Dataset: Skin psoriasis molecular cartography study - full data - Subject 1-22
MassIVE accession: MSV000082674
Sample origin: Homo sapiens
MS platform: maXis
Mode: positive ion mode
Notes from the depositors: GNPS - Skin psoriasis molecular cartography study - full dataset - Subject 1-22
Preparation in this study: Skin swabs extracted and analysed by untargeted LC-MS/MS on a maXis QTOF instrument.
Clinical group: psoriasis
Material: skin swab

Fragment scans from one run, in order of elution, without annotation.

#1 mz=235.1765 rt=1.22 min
86.0968:100 217.1071:55 125.0329:46 110.0571:37 101.0595:36 233.1693:36 176.1410:35 230.9641:34 117.9944:30 184.0341:23 123.1111:17 174.0414:17

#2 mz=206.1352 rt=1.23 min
188.0682:100 206.1376:45 189.0738:18 146.0593:8 163.9457:7 170.0569:7 190.1159:5 144.0836:5 130.0624:5

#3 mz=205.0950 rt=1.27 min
188.0730:100 189.0754:13 205.0959:12 186.9590:11 170.1124:10 144.0833:9 146.0612:7 159.1024:7 170.9667:6 147.0587:6 181.9476:6 102.0530:5 190.2272:2

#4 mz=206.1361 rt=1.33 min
188.0696:100 206.1376:56 189.0852:15 76.0737:10 164.0377:9 132.0792:8 103.0594:7 186.9637:7 188.1240:6 146.0611:6

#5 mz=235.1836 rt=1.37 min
86.0976:100 217.1088:48 100.9934:40 87.1009:36 229.0233:25 194.9366:17 122.0621:16 173.0770:16

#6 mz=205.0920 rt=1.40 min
188.0696:100 189.0770:23 205.0894:23 88.9706:11 169.0840:11 184.1035:10 131.0895:10 146.0623:4 176.1330:3

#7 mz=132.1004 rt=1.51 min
132.1020:100 86.0972:78 97.0280:31

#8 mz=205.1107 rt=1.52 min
188.0702:100 146.0594:16 189.0706:12 118.0696:7 132.0821:4 102.9707:4 177.0204:4 159.0941:3

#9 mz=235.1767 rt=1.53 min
235.1802:100 86.0968:61 223.0548:11 173.0788:10 134.0154:8 183.9117:8 222.0212:8 111.0434:7 231.9297:5

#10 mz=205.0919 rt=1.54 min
188.0731:100 205.0954:16 189.0667:12 170.0619:12 159.0876:9 147.0657:9 146.0566:7 134.0658:7 169.0824:6 116.0622:6 162.0054:5 158.1187:4 190.9511:4 188.9482:3

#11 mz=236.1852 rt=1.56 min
236.1824:100 86.0965:56 205.0122:22 165.0539:21 221.0662:21 177.0075:16 212.9598:15 166.0865:14 194.9438:7

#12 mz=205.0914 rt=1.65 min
188.0714:100 144.0844:13 146.0619:13 132.0455:6 160.0914:6 189.0785:6 169.0855:4 170.0799:4

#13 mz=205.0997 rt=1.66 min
188.0710:100 205.0969:27 189.0738:19 159.0939:10 146.0597:9 170.0718:6 132.0795:5 111.0409:4 148.9549:4

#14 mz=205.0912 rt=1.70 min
188.0709:100 189.0772:15 146.0610:6 159.0905:4 187.1041:4 180.0200:3 188.1294:2

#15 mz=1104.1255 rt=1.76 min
183.0983:100 181.0826:29 185.0438:15 922.0361:13 184.1053:12 422.9774:11 784.5284:10 557.0338:9 943.9913:9 695.8096:8 887.6658:8 95.0530:7 782.6104:6 611.2847:6

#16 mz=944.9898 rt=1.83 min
377.3121:100 676.8494:87 684.9515:87 353.1210:82 869.9897:81 436.9448:66 713.1323:65 673.0275:63 876.7770:56 575.9269:55 858.7698:52 931.4142:48 832.6641:47 602.7809:44

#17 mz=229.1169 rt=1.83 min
229.1155:100 183.1085:60 159.9821:11 118.0863:11 184.0808:10 212.1727:9 85.0484:8 139.1495:7 115.9965:5

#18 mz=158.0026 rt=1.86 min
153.9579:100 140.9937:69 148.0226:34 106.9933:32 141.1024:9

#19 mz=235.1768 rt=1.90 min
235.1805:100 86.0977:29 217.1070:6 125.0252:6 210.9510:3

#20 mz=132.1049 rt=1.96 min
132.1011:100 86.0975:47 113.0545:15 113.9621:14 87.0450:5

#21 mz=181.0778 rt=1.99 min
159.9681:100 141.9569:26 163.0569:26 113.0686:25 124.0512:21 124.9973:19 162.0562:19 113.9605:17 177.9848:14 176.9812:13

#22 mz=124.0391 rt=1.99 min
124.0376:100 123.0960:28 124.0889:20 124.5334:4

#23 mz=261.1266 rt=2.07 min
86.0922:100 237.9497:74 242.2218:54 244.1252:53

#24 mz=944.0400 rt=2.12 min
314.1169:100 537.0279:77 251.1054:73 905.0754:70 615.3044:64 940.9373:61 528.8694:58 235.0525:53 250.9101:47 690.0107:41 754.1224:41 788.9625:38 887.6505:35 923.9338:24

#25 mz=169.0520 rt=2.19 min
169.0490:100 111.0428:11 141.0549:10 95.0488:6

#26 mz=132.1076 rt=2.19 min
132.1052:100 107.0257:17 86.0960:13 113.9663:5

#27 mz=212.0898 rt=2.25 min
212.0859:100 149.0913:31 151.1019:28 99.0425:25 172.9573:20 183.1401:17 149.0534:11 126.9034:5

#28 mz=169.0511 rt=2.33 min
169.0482:100 141.0543:14 94.0410:8 109.0208:8 111.0404:7 126.0385:7 84.0455:6

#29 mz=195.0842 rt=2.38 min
195.0816:100 177.0944:37 160.0800:25 123.0746:21

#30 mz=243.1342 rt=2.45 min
197.1281:100 243.1378:86 132.1031:38 86.0949:27 198.1292:21 225.1270:9 96.0417:8 129.0592:8 130.0700:8 95.0840:7
